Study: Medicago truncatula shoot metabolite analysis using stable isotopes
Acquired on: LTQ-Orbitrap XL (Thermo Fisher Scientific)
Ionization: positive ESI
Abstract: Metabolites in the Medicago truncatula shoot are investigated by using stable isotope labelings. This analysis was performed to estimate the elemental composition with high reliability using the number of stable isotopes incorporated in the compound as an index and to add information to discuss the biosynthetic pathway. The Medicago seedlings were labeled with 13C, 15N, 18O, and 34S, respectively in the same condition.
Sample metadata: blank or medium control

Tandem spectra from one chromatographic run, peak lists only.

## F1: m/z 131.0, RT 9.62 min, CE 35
strong (>30%): 84.9
medium (5-30%): 113.1
weak (<5%): 118.8

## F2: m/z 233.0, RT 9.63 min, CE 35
strong (>30%): 191.9 209.9
medium (5-30%): 153.0 174.3 177.0 187.1 194.9 215.2 218.2
weak (<5%): 171.3

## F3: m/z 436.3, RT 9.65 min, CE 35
strong (>30%): 391.1
medium (5-30%): 392.2

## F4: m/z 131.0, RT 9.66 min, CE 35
strong (>30%): 84.9
medium (5-30%): 113.0
weak (<5%): 118.8

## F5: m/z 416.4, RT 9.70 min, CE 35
strong (>30%): 371.1
medium (5-30%): 258.6 370.3 375.1 397.9
weak (<5%): 282.5 329.3 331.1 332.1 348.9 356.2 380.5 388.8 393.4 398.9

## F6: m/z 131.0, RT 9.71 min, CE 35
strong (>30%): 84.9
medium (5-30%): 113.1
weak (<5%): 109.9

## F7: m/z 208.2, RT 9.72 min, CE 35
strong (>30%): 167.0 185.1
medium (5-30%): 152.1 166.2 190.1 191.1
weak (<5%): 136.0 151.2 163.1 180.2 208.1

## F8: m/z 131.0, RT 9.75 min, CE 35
strong (>30%): 84.9
weak (<5%): 113.0

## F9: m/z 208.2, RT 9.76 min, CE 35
strong (>30%): 166.9 185.0
medium (5-30%): 180.1 190.0 191.1
weak (<5%): 152.2 162.1 208.0

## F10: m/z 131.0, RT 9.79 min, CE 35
strong (>30%): 84.9
medium (5-30%): 113.0
weak (<5%): 110.0

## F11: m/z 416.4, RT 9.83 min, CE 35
strong (>30%): 371.2
medium (5-30%): 353.2 369.8 398.0 399.0
weak (<5%): 331.3 348.0 375.3 387.9

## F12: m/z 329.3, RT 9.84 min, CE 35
strong (>30%): 311.2
medium (5-30%): 175.1 177.1 187.1 189.2 245.1 250.9 253.0 260.9 269.2 271.2 273.3 283.2 284.2 286.2 287.3 288.0 293.2 301.1 312.1 329.3
weak (<5%): 246.1

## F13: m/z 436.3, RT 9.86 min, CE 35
strong (>30%): 392.1
medium (5-30%): 391.3

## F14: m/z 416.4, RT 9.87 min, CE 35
strong (>30%): 370.3 371.2
medium (5-30%): 259.1 353.0 396.1 397.9
weak (<5%): 327.3 330.3 388.1 399.1

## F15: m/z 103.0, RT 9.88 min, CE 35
strong (>30%): 60.0 81.8 84.9 90.8

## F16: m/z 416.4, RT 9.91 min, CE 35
strong (>30%): 371.2
medium (5-30%): 259.1 331.1 343.0 370.5 374.6 375.4 397.9 399.3
weak (<5%): 160.0 264.1 356.6 388.1 400.9

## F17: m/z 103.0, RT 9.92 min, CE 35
strong (>30%): 60.0 81.8 84.9
medium (5-30%): 90.8

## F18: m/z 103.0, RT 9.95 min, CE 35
strong (>30%): 60.0 81.9 84.9
medium (5-30%): 90.7

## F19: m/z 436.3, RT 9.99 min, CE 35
strong (>30%): 392.1
medium (5-30%): 391.1

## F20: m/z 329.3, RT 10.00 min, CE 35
strong (>30%): 283.2 301.1 311.2 329.1
medium (5-30%): 175.2 219.0 230.3 239.2 242.0 244.1 245.1 251.1 253.0 255.2 261.4 271.2 272.6 284.4 286.3 288.1 312.1 314.4

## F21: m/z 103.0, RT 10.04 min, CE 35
strong (>30%): 60.0 81.8 84.9
medium (5-30%): 90.7

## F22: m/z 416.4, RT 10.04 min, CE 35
strong (>30%): 371.2
medium (5-30%): 128.8 344.3 353.1 370.4 388.8 395.6 397.8 398.8
weak (<5%): 300.0 347.9 361.8 387.7 401.3

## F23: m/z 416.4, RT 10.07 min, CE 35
strong (>30%): 371.1
medium (5-30%): 258.9 344.9 352.9 369.9 371.9 387.8 397.8 399.5
weak (<5%): 331.1 374.9 375.5 393.2 396.2

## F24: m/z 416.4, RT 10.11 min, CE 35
strong (>30%): 371.1
medium (5-30%): 374.8 397.9
weak (<5%): 284.2 349.1 353.1 357.6 387.8

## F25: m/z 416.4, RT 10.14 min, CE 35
strong (>30%): 371.1
medium (5-30%): 327.0 369.0 370.1 372.1 373.9 375.0 376.0 387.9 392.0 396.9 397.9 399.0 401.2
weak (<5%): 329.1 344.9 353.1 357.1 385.4 393.9

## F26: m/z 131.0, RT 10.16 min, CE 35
strong (>30%): 84.8
medium (5-30%): 113.0
weak (<5%): 109.9 118.8

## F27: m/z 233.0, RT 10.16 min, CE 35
strong (>30%): 191.9 209.9
medium (5-30%): 153.0 174.2 195.0 215.0 218.0
weak (<5%): 177.0

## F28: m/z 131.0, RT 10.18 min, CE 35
strong (>30%): 84.9
medium (5-30%): 112.9
weak (<5%): 110.0

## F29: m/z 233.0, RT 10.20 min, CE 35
strong (>30%): 191.9 209.8
medium (5-30%): 153.0 174.3 194.9 215.1 218.1
weak (<5%): 171.1 176.9 187.1

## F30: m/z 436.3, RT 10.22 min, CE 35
strong (>30%): 391.1
medium (5-30%): 390.4 392.1
